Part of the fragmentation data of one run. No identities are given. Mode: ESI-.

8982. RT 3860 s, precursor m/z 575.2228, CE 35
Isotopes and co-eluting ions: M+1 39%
Mass | Abund
:--- | :---
254.1153 | 209
255.3209 | 67
274.1053 | 105
372.9297 | 82
374.3655 | 162
387.1223 | 113
402.3306 | 778
411.4934 | 84
414.4650 | 95
426.5235 | 999
457.4186 | 213
458.2912 | 270
463.4526 | 83
518.1885 | 195
531.4612 | 174
532.4191 | 272
539.9039 | 78
558.2319 | 248

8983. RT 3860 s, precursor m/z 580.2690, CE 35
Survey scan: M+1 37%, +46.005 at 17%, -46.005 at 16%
Mass | Abund
:--- | :---
179.0391 | 105
254.1772 | 397
272.2216 | 457
275.0424 | 32
286.2418 | 32
288.0106 | 84
306.1941 | 140
307.3181 | 106
384.4188 | 43
427.9382 | 53
484.4153 | 84
488.1672 | 75
530.1619 | 40
536.2473 | 107
546.1536 | 35
548.2886 | 185
558.9191 | 44
562.2364 | 999

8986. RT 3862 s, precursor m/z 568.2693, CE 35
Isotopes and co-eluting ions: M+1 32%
Mass | Abund
:--- | :---
210.1472 | 21
254.1189 | 118
272.1425 | 70
288.1584 | 40
306.1879 | 999
414.1215 | 63
550.2109 | 47

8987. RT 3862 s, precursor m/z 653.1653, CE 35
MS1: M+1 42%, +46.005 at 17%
Mass | Abund
:--- | :---
281.9838 | 60
295.1559 | 63
325.1302 | 43
339.0956 | 261
352.1228 | 53
367.2369 | 999
368.9970 | 78
377.3800 | 69
413.3849 | 209
431.2698 | 150
445.1410 | 247
457.2285 | 175
473.4679 | 47
475.2645 | 834
501.2428 | 247
519.2074 | 280
606.8655 | 72
608.7040 | 69

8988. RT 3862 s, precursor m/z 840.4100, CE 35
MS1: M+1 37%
Mass | Abund
:--- | :---
762.4782 | 33
796.4413 | 999
822.5638 | 24

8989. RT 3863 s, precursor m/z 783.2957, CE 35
Mass | Abund
:--- | :---
375.2182 | 242
377.1464 | 103
384.0649 | 73
453.4333 | 78
454.2768 | 80
486.2487 | 127
487.2186 | 115
488.5479 | 122
505.3188 | 152
506.2726 | 167
507.3774 | 158
653.3280 | 141
654.4904 | 76
721.1755 | 85
739.3328 | 71
749.5267 | 115
764.6575 | 343
765.3610 | 999

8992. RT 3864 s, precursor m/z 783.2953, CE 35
Mass | Abund
:--- | :---
289.0938 | 82
308.1197 | 106
377.2365 | 176
452.1117 | 152
470.2242 | 116
487.1869 | 132
488.1773 | 169
504.3010 | 220
505.4164 | 307
506.2618 | 241
507.2882 | 187
616.7759 | 96
653.6260 | 104
654.5353 | 86
729.3784 | 99
749.5977 | 137
764.6164 | 298
765.4368 | 999

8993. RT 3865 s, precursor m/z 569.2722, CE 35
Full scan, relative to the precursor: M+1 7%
Mass | Abund
:--- | :---
176.9783 | 26
210.0644 | 41
254.2219 | 122
272.0948 | 82
273.1261 | 22
288.0475 | 84
289.0783 | 29
306.0628 | 999
307.2031 | 654
435.4938 | 33
543.7674 | 31
550.9020 | 42

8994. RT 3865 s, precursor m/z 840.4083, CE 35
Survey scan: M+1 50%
Mass | Abund
:--- | :---
762.5556 | 31
796.4255 | 999
803.9179 | 34
822.3094 | 50

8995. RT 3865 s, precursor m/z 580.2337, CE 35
Mass | Abund
:--- | :---
254.0979 | 812
272.1326 | 875
288.1068 | 174
298.1145 | 107
306.1415 | 456
399.2448 | 101
401.4419 | 146
419.1755 | 107
429.3750 | 148
451.0750 | 167
496.3096 | 95
518.3654 | 96
519.4900 | 123
528.6339 | 94
536.2017 | 138
548.2409 | 766
561.6738 | 223
562.4206 | 999

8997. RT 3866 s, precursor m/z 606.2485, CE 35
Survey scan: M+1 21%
Mass | Abund
:--- | :---
225.9095 | 35
260.2297 | 47
269.1064 | 118
270.2311 | 38
466.3658 | 23
473.3141 | 23
474.3078 | 49
510.2786 | 117
528.3953 | 268
544.3618 | 33
546.3030 | 76
562.3127 | 999
564.3465 | 133
587.7133 | 21
588.3514 | 151

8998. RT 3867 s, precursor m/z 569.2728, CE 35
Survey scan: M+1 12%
Mass | Abund
:--- | :---
254.2157 | 45
255.0957 | 60
272.1372 | 47
273.2177 | 59
279.2781 | 38
288.2145 | 53
306.0928 | 999
307.1852 | 625
415.2942 | 52
423.0634 | 29
489.8029 | 29
494.0734 | 25
509.3958 | 30
522.5939 | 53
525.4638 | 25
533.1455 | 34
549.7162 | 33
551.3856 | 45

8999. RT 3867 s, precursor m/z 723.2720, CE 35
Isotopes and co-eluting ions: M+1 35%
Mass | Abund
:--- | :---
230.9256 | 127
275.3021 | 248
306.2378 | 127
351.2472 | 130
359.0335 | 235
369.2435 | 176
385.2071 | 288
403.1752 | 999
404.2444 | 251
429.1876 | 366
430.1270 | 133
447.2015 | 894
448.1989 | 265
679.3299 | 307
680.3522 | 374
689.4070 | 142
705.2768 | 281
706.1754 | 336

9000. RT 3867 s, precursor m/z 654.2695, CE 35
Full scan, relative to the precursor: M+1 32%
Mass | Abund
:--- | :---
306.0657 | 344
339.2382 | 85
367.2118 | 108
368.2404 | 191
382.2627 | 66
413.4681 | 66
414.3562 | 72
432.5178 | 67
446.4003 | 123
458.2267 | 79
476.3001 | 124
488.3956 | 94
501.2090 | 61
519.5480 | 97
592.0540 | 63
608.6033 | 69
622.1137 | 999
636.3338 | 67

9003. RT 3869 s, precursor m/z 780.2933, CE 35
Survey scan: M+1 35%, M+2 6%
Mass | Abund
:--- | :---
288.0651 | 158
306.0926 | 71
323.1508 | 115
375.2408 | 341
383.2192 | 69
390.1769 | 55
408.3347 | 58
442.2252 | 60
452.3047 | 190
470.1478 | 65
486.2578 | 341
504.2507 | 565
651.4158 | 183
728.3124 | 187
736.3936 | 100
744.3412 | 55
746.2504 | 157
762.2914 | 999

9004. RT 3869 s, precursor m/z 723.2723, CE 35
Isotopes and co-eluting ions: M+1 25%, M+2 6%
Mass | Abund
:--- | :---
231.1891 | 115
275.2191 | 132
325.2498 | 94
351.2199 | 119
359.1971 | 232
369.2183 | 210
385.2843 | 238
403.1979 | 999
404.3526 | 289
429.2836 | 293
447.1318 | 688
448.1936 | 166
627.2482 | 105
636.4550 | 114
679.3402 | 366
680.3124 | 211
705.3102 | 197
706.1187 | 212

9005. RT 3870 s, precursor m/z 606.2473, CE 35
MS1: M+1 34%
Mass | Abund
:--- | :---
226.0557 | 24
260.0670 | 69
269.1561 | 65
270.1453 | 50
473.2980 | 25
510.3288 | 105
528.3702 | 236
544.3145 | 36
545.2606 | 45
546.2352 | 47
562.3043 | 999
563.3688 | 40
564.2792 | 66
588.2632 | 75

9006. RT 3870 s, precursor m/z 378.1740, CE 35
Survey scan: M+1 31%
Mass | Abund
:--- | :---
205.0343 | 55
231.1535 | 48
237.2724 | 123
271.3323 | 50
275.9698 | 88
277.1452 | 74
282.1870 | 822
288.3064 | 294
291.2241 | 771
293.1893 | 83
300.2867 | 590
316.2740 | 63
332.2543 | 204
334.2084 | 999
344.2695 | 53
359.2329 | 51
360.2067 | 147
361.2119 | 97

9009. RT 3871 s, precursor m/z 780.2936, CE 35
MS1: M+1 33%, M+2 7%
Mass | Abund
:--- | :---
254.1711 | 65
288.0927 | 117
306.0486 | 71
323.2355 | 112
375.1625 | 289
390.2099 | 51
434.0797 | 56
442.2906 | 51
452.0951 | 130
460.2638 | 49
468.2848 | 65
486.2988 | 308
504.2384 | 515
651.4041 | 135
728.3632 | 162
744.4412 | 50
746.4551 | 198
762.2917 | 999

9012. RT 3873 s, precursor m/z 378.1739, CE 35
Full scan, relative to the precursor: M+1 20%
Mass | Abund
:--- | :---
119.9040 | 88
180.0853 | 64
193.9055 | 55
230.8822 | 47
236.0983 | 113
237.0871 | 362
257.1903 | 52
274.1884 | 93
282.1642 | 880
288.2744 | 582
291.1132 | 757
300.3349 | 645
332.1432 | 240
334.2712 | 999
342.3963 | 59
344.2237 | 113
359.2286 | 131
360.1916 | 54

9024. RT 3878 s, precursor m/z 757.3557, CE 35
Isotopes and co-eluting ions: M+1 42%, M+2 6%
Mass | Abund
:--- | :---
265.0491 | 417
431.0345 | 200
499.3300 | 118
517.3765 | 192
536.5325 | 306
545.3900 | 229
556.5136 | 133
565.5637 | 149
579.3979 | 398
584.4501 | 292
595.1942 | 157
639.6819 | 365
664.0497 | 120
677.0799 | 460
682.7509 | 466
713.3740 | 535
736.5832 | 149
739.2590 | 999

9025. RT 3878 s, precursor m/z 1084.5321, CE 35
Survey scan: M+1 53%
Mass | Abund
:--- | :---
489.7570 | 80
504.8183 | 142
569.6669 | 303
590.0461 | 365
659.4708 | 452
706.6316 | 684
786.7307 | 190
805.8945 | 392
824.0442 | 129
840.6813 | 110
842.5612 | 225
994.0531 | 289
1040.5017 | 999
1066.0547 | 188
1068.9336 | 415

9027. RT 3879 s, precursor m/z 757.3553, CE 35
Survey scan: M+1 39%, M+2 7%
Mass | Abund
:--- | :---
306.2185 | 413
307.2917 | 210
441.4319 | 166
444.7960 | 184
445.4496 | 192
447.2087 | 180
460.9614 | 180
480.0634 | 172
481.1093 | 238
499.2335 | 181
579.1370 | 373
587.2069 | 181
636.0505 | 304
673.2690 | 179
697.7350 | 170
735.5905 | 331
739.3873 | 999
741.2305 | 242

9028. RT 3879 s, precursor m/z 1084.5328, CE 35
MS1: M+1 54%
Mass | Abund
:--- | :---
487.9395 | 252
511.5794 | 699
569.3108 | 392
570.5469 | 199
627.1480 | 452
636.5386 | 805
811.5295 | 134
823.2952 | 579
824.4834 | 363
840.2941 | 278
841.3363 | 999
930.5511 | 187
946.1573 | 307
997.0637 | 304
1022.7291 | 350
1040.5187 | 832
1078.8837 | 357

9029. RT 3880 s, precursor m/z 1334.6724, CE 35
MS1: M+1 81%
Mass | Abund
:--- | :---
955.7369 | 324
1300.6973 | 999

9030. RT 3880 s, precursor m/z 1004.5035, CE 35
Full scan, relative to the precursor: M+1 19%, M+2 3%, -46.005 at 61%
Mass | Abund
:--- | :---
386.2626 | 33
635.2322 | 66
641.3191 | 92
665.4811 | 284
722.5103 | 999
723.5292 | 55
728.4410 | 209
768.5704 | 65
769.6893 | 68
824.4646 | 70
834.5142 | 43
840.7268 | 89
868.4968 | 123
874.8235 | 52
914.1261 | 30
960.5713 | 36
981.2603 | 368
986.0664 | 381

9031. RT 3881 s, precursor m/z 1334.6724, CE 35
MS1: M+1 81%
Mass | Abund
:--- | :---
955.6212 | 999

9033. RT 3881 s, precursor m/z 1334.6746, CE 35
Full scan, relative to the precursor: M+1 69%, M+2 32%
Mass | Abund
:--- | :---
1216.0530 | 999

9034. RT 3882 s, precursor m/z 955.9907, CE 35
Mass | Abund
:--- | :---
453.4227 | 183
454.4764 | 24
523.4362 | 999
524.5496 | 107
551.5286 | 69
569.5854 | 61
595.3569 | 266
596.3569 | 41
613.4962 | 182
614.6385 | 43
713.6557 | 53
731.6119 | 229
732.6044 | 33
749.6177 | 28
793.5019 | 115
893.4977 | 81
937.5104 | 224
938.4226 | 75

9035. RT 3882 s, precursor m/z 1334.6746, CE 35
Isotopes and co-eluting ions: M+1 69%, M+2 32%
Mass | Abund
:--- | :---
594.2561 | 129
955.7291 | 999
1062.9917 | 344

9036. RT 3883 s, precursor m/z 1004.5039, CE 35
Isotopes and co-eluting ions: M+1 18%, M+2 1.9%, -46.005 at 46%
Mass | Abund
:--- | :---
432.2856 | 115
520.5164 | 184
661.2159 | 189
682.4243 | 145
697.1019 | 77
721.2428 | 81
722.3431 | 999
746.5513 | 91
754.6940 | 111
768.5543 | 241
775.3168 | 101
781.2120 | 79
842.0580 | 320
875.1459 | 159
896.2424 | 105
957.8860 | 84
981.0542 | 674
987.6543 | 173

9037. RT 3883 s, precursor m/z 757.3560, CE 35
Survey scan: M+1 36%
Mass | Abund
:--- | :---
305.9393 | 373
310.0314 | 157
368.3521 | 118
404.4436 | 128
429.2721 | 239
447.1033 | 253
448.1938 | 239
480.2318 | 245
500.1375 | 156
504.5401 | 570
526.1970 | 195
554.7939 | 152
588.3696 | 181
695.4912 | 298
713.8643 | 225
728.1175 | 322
740.3518 | 999
744.5814 | 239

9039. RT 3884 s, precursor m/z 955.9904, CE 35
Mass | Abund
:--- | :---
453.3992 | 186
454.7570 | 29
455.5363 | 71
523.4573 | 999
524.4324 | 124
551.6523 | 54
595.3462 | 262
613.5364 | 211
614.5560 | 31
631.5238 | 27
713.5947 | 32
731.5207 | 266
732.5259 | 36
793.5078 | 94
794.4845 | 39
893.5717 | 66
937.4579 | 255
938.5237 | 54

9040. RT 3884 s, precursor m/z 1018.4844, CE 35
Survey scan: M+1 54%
Mass | Abund
:--- | :---
383.2376 | 29
897.8877 | 120
910.5181 | 79
955.6128 | 999
995.3162 | 46
1000.4095 | 51

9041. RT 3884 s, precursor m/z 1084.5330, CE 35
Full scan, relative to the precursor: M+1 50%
Mass | Abund
:--- | :---
450.2369 | 469
536.2023 | 174
538.5840 | 999
691.4679 | 459
843.2744 | 318
1022.7498 | 474
1055.3832 | 273
1069.9609 | 99

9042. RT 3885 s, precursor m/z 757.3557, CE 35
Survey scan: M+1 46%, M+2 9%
Mass | Abund
:--- | :---
292.2825 | 176
306.2693 | 188
322.0848 | 420
360.0834 | 544
369.1843 | 119
381.2929 | 130
428.5077 | 58
465.2006 | 254
500.6562 | 150
594.8739 | 525
637.4268 | 315
660.3924 | 136
682.1877 | 505
684.5571 | 202
711.5408 | 176
712.4811 | 548
735.8000 | 990
740.2897 | 999

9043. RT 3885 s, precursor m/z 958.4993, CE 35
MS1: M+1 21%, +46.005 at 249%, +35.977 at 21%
Mass | Abund
:--- | :---
453.4778 | 123
454.4881 | 180
455.4714 | 206
523.5378 | 602
524.4994 | 944
525.5082 | 999
526.5161 | 142
595.4064 | 140
596.4302 | 314
597.3744 | 343
614.4805 | 177
615.4811 | 254
732.5147 | 170
733.5502 | 411
795.4901 | 189
895.5663 | 139
939.5178 | 660
940.6228 | 132

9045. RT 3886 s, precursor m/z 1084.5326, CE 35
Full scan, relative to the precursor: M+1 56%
Mass | Abund
:--- | :---
666.6875 | 275
696.5934 | 489
711.1946 | 780
775.9465 | 214
889.4657 | 999
904.2041 | 406
1007.7090 | 858
1021.9006 | 145
1067.2856 | 999

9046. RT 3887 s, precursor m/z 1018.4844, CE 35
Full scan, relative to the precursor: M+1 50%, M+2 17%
Mass | Abund
:--- | :---
794.4989 | 97
955.4474 | 999
974.2887 | 285
984.2598 | 82

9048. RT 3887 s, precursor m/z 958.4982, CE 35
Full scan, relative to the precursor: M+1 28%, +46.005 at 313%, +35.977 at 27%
Mass | Abund
:--- | :---
454.5116 | 178
455.5483 | 258
456.5312 | 154
523.4045 | 428
524.4960 | 999
525.4595 | 857
526.5994 | 331
595.6136 | 143
596.4086 | 165
597.3459 | 219
598.4700 | 153
614.4880 | 182
615.4680 | 193
616.5162 | 129
733.5168 | 248
734.5649 | 264
939.5010 | 240
940.5259 | 406

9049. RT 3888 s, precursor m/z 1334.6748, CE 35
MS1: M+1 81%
Mass | Abund
:--- | :---
1155.4895 | 148
1264.4667 | 381
1265.1575 | 295
1292.4117 | 999

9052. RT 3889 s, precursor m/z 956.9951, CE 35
Mass | Abund
:--- | :---
453.4054 | 101
454.4356 | 179
455.4035 | 42
456.4385 | 132
523.4748 | 470
524.4460 | 999
525.4857 | 60
552.5079 | 47
595.4377 | 112
596.4112 | 309
613.4603 | 61
614.5828 | 238
632.5633 | 41
731.5276 | 75
732.5216 | 336
794.5939 | 120
894.6342 | 109
938.4957 | 333

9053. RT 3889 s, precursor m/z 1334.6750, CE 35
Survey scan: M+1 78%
Mass | Abund
:--- | :---
1141.5931 | 999
1274.2786 | 867

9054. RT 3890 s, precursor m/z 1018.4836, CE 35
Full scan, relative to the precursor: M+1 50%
Mass | Abund
:--- | :---
455.0499 | 176
584.4297 | 372
640.6553 | 54
689.4985 | 48
746.4249 | 137
903.4846 | 268
991.8306 | 999
999.7241 | 840

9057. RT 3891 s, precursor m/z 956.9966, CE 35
Mass | Abund
:--- | :---
453.4885 | 86
454.4744 | 158
456.5557 | 85
523.4734 | 388
524.4621 | 999
525.4338 | 92
551.6828 | 50
552.4777 | 51
570.4572 | 44
595.3076 | 114
596.3210 | 220
613.5662 | 75
614.4493 | 228
732.5032 | 274
794.5383 | 88
894.6041 | 143
938.4541 | 333
939.5015 | 54

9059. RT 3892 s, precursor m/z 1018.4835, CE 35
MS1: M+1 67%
Mass | Abund
:--- | :---
389.1805 | 538
715.4694 | 62
860.2633 | 322
895.1046 | 113
913.4084 | 192
956.6975 | 999
999.6190 | 308
1001.3401 | 291

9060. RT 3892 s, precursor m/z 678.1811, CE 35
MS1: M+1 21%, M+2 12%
Mass | Abund
:--- | :---
254.1428 | 53
272.1150 | 30
303.1052 | 41
306.0341 | 310
374.1431 | 21
386.2584 | 24
435.2415 | 29
564.2192 | 471
598.2380 | 999
632.1910 | 33
634.7227 | 28
659.8262 | 35
660.4772 | 51

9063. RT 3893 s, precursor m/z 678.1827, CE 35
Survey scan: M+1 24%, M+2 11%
Mass | Abund
:--- | :---
254.0014 | 36
272.2445 | 24
306.2297 | 219
374.2031 | 57
386.3475 | 26
435.3868 | 30
564.3063 | 354
580.2993 | 21
596.2549 | 38
598.3315 | 999
660.1348 | 113

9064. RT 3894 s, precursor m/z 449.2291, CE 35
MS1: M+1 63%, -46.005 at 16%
Mass | Abund
:--- | :---
134.0701 | 70
159.8772 | 172
201.1865 | 46
239.0798 | 41
245.0936 | 462
270.0390 | 34
277.3154 | 108
279.1302 | 41
303.2453 | 56
304.2250 | 31
321.2200 | 999
355.2393 | 42
372.2534 | 75
387.3829 | 170
403.1880 | 75
417.3716 | 84
430.6659 | 54
431.3337 | 124

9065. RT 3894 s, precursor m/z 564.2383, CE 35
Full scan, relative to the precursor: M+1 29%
Mass | Abund
:--- | :---
179.0269 | 187
210.0160 | 64
236.1270 | 90
254.1561 | 443
269.0516 | 304
270.1936 | 621
272.1340 | 775
288.1656 | 66
291.2563 | 110
304.1470 | 128
306.1584 | 999
432.2200 | 174
435.1553 | 139
444.2224 | 60
469.2703 | 58
520.2021 | 114
525.5552 | 69
546.2741 | 312

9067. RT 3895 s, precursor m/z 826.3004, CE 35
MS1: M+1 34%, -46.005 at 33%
Mass | Abund
:--- | :---
375.3904 | 49
452.3595 | 33
470.2823 | 41
476.3675 | 37
487.4486 | 112
504.3160 | 101
610.5704 | 68
628.6057 | 37
665.3154 | 101
697.4261 | 44
750.3088 | 90
763.5836 | 41
776.4840 | 100
779.9076 | 77
782.4706 | 999
794.2134 | 109
807.7465 | 94
808.5862 | 205

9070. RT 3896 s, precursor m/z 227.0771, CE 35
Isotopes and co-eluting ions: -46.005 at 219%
Mass | Abund
:--- | :---
181.0052 | 999
183.0072 | 43
207.1741 | 80
209.1731 | 61

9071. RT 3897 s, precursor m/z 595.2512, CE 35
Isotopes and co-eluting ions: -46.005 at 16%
Mass | Abund
:--- | :---
179.0426 | 35
254.1154 | 195
255.1646 | 26
272.1513 | 852
273.0815 | 111
289.2243 | 27
290.2520 | 29
321.2031 | 999
322.1981 | 482
340.0922 | 55
378.3467 | 28
465.2835 | 32
466.1612 | 27
499.4678 | 20
550.4106 | 30
576.2252 | 226
577.2436 | 54

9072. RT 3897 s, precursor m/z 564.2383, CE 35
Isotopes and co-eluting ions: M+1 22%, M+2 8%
Mass | Abund
:--- | :---
179.0777 | 123
210.0045 | 88
254.0912 | 328
255.1115 | 38
269.2461 | 27
272.1685 | 414
273.2279 | 28
293.1783 | 42
306.1413 | 999
307.0699 | 29
308.2139 | 79
437.2506 | 139
469.3624 | 59
470.1991 | 60
480.3072 | 62
521.2772 | 42
522.3138 | 658
548.3940 | 234

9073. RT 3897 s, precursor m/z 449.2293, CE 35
Mass | Abund
:--- | :---
160.0588 | 162
245.1647 | 998
270.2163 | 140
277.2111 | 106
321.1509 | 999
329.1219 | 57
355.3534 | 59
372.2401 | 60
373.4616 | 54
387.4416 | 184
399.0866 | 59
403.3227 | 90
405.2802 | 254
413.2242 | 62
415.3065 | 61
417.2462 | 99
431.3839 | 214
432.1515 | 60

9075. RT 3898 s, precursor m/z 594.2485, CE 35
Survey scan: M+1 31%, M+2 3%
Mass | Abund
:--- | :---
179.0369 | 40
210.1583 | 44
254.1343 | 125
272.1677 | 389
289.1763 | 44
321.2663 | 999
465.3223 | 62
550.3809 | 30
561.9542 | 21
576.2230 | 167

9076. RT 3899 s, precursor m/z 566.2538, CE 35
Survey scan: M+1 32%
Mass | Abund
:--- | :---
179.1926 | 24
254.1074 | 140
272.1359 | 237
288.0978 | 47
306.1178 | 999
308.2782 | 60
437.2723 | 29
496.4699 | 20
522.2161 | 299
528.2172 | 31
548.4481 | 100

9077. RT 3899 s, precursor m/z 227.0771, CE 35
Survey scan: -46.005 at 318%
Mass | Abund
:--- | :---
181.0156 | 999
183.0192 | 50
207.1032 | 60
209.1045 | 68

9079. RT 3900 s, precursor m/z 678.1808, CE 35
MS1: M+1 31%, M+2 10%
Mass | Abund
:--- | :---
254.1181 | 39
273.0665 | 65
303.9249 | 77
306.0853 | 999
307.2108 | 416
371.2622 | 64
386.1989 | 37
403.0988 | 53
436.1023 | 50
564.4051 | 64
565.3594 | 213
578.1922 | 47
598.5145 | 408
599.4006 | 768
635.1837 | 135
643.1580 | 320
660.2404 | 120
661.2216 | 234

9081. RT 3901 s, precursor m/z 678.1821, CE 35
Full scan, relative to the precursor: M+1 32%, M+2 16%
Mass | Abund
:--- | :---
253.9762 | 44
255.1636 | 81
272.1600 | 37
288.1063 | 55
289.0901 | 94
306.0245 | 999
307.0416 | 433
436.7034 | 43
514.1905 | 39
550.4074 | 56
564.3762 | 75
565.2935 | 126
598.3907 | 267
599.2863 | 804
635.3683 | 152
643.2610 | 163
659.9586 | 61
661.2625 | 312

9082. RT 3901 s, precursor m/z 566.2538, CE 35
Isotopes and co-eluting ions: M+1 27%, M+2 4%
Mass | Abund
:--- | :---
179.0132 | 29
255.1608 | 53
256.2682 | 25
272.0437 | 86
273.1903 | 69
288.1671 | 88
306.0573 | 999
307.0891 | 733
307.9927 | 27
317.2599 | 46
440.3071 | 32
452.4324 | 27
471.0222 | 55
486.7012 | 26
521.2575 | 30
523.2546 | 206
531.0101 | 54
549.3102 | 35

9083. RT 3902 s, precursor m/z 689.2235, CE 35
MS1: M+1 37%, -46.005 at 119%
Mass | Abund
:--- | :---
306.1874 | 999
396.0251 | 198
418.1742 | 168
430.1654 | 956
431.3882 | 443
481.4332 | 319
518.4808 | 189
565.4043 | 173
581.0241 | 648
609.6907 | 262
611.4045 | 151
625.1491 | 195
627.3870 | 696
640.4757 | 256
643.5711 | 183
645.5491 | 244
671.2908 | 287
674.5001 | 759

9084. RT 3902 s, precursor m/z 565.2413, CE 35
Mass | Abund
:--- | :---
210.0657 | 27
254.0340 | 102
255.0456 | 31
269.1439 | 31
270.1870 | 46
271.1355 | 82
272.2621 | 50
273.1566 | 53
306.1292 | 153
307.0172 | 70
469.5552 | 49
479.3927 | 105
521.3110 | 999
545.4771 | 30
547.2170 | 87

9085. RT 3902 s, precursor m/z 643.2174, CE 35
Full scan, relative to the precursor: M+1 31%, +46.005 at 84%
Mass | Abund
:--- | :---
371.1036 | 35
491.2754 | 999
547.2165 | 20
597.4163 | 22

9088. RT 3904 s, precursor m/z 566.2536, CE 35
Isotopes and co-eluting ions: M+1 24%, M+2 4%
Mass | Abund
:--- | :---
254.0597 | 89
255.1818 | 42
272.2068 | 74
273.1677 | 26
288.1374 | 30
289.1226 | 22
306.1127 | 999
307.1841 | 579
445.6655 | 32
521.4774 | 26
523.3315 | 59
533.2332 | 30
549.1342 | 35

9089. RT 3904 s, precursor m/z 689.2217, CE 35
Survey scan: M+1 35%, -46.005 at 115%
Mass | Abund
:--- | :---
272.1036 | 444
306.0931 | 434
430.3631 | 721
431.3429 | 270
452.2707 | 289
559.5742 | 327
588.5547 | 299
604.3080 | 309
606.6602 | 275
609.2841 | 531
613.5480 | 281
615.5940 | 664
640.2394 | 252
644.8135 | 999
646.1350 | 262
652.8228 | 621
657.3563 | 382
671.0834 | 347

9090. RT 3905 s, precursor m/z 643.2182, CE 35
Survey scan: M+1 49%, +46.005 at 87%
Mass | Abund
:--- | :---
373.2567 | 26
491.2346 | 999
624.4063 | 27

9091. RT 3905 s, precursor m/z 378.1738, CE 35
Mass | Abund
:--- | :---
236.2295 | 95
237.2067 | 320
246.2081 | 110
249.1665 | 115
282.1254 | 313
293.3396 | 94
306.2733 | 187
331.9592 | 399
332.7499 | 84
334.2567 | 999
342.2959 | 255
350.2392 | 93
359.3089 | 288
360.1911 | 598
361.1918 | 170
363.2803 | 190
370.1781 | 94
376.3296 | 75

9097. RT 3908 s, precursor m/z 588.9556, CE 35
Mass | Abund
:--- | :---
270.0529 | 25
280.9713 | 32
328.2209 | 200
329.2162 | 30
331.0223 | 26
481.0638 | 999
543.1395 | 29
544.5539 | 21
571.5950 | 20

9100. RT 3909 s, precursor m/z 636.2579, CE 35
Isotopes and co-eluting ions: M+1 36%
Mass | Abund
:--- | :---
526.3862 | 47
542.2845 | 28
560.2722 | 338
586.3776 | 81
592.3144 | 40
604.2373 | 999
618.2302 | 38

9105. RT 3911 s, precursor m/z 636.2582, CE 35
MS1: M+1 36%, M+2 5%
Mass | Abund
:--- | :---
527.3458 | 51
559.3602 | 20
560.3736 | 44
561.4436 | 316
587.2706 | 118
593.4642 | 66
604.2674 | 172
605.2432 | 999
605.9025 | 21
619.3389 | 61

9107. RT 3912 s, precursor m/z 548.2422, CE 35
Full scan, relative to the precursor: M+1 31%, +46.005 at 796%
Mass | Abund
:--- | :---
242.2002 | 24
254.1587 | 86
272.2678 | 54
275.1479 | 39
294.1178 | 20
360.2347 | 27
419.3148 | 87
429.4926 | 25
455.2673 | 112
470.3534 | 33
473.2849 | 31
486.1138 | 23
504.2936 | 288
530.2982 | 999

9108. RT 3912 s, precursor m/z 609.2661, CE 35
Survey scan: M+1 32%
Mass | Abund
:--- | :---
272.0198 | 44
302.3395 | 112
316.3694 | 76
332.1415 | 47
373.3021 | 36
385.3554 | 43
388.4594 | 33
390.1932 | 52
406.1299 | 50
415.3467 | 47
447.2628 | 41
459.1693 | 55
473.2076 | 144
491.3262 | 141
517.2190 | 301
533.4360 | 42
576.7281 | 131
577.3675 | 999

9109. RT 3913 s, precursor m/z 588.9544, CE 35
Mass | Abund
:--- | :---
281.1487 | 26
328.1066 | 182
331.0496 | 69
431.2885 | 29
481.0164 | 999

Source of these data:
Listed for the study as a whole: Petroselinum crispum, blank sample
Instrument: LTQ-FT (Thermo Fisher Scientific)
Run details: treatment: cultivation shelf grown; tissue: root; organism: Petroselinum crispum; cultivar: Paramount
Data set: LC-MS analysis of parsley
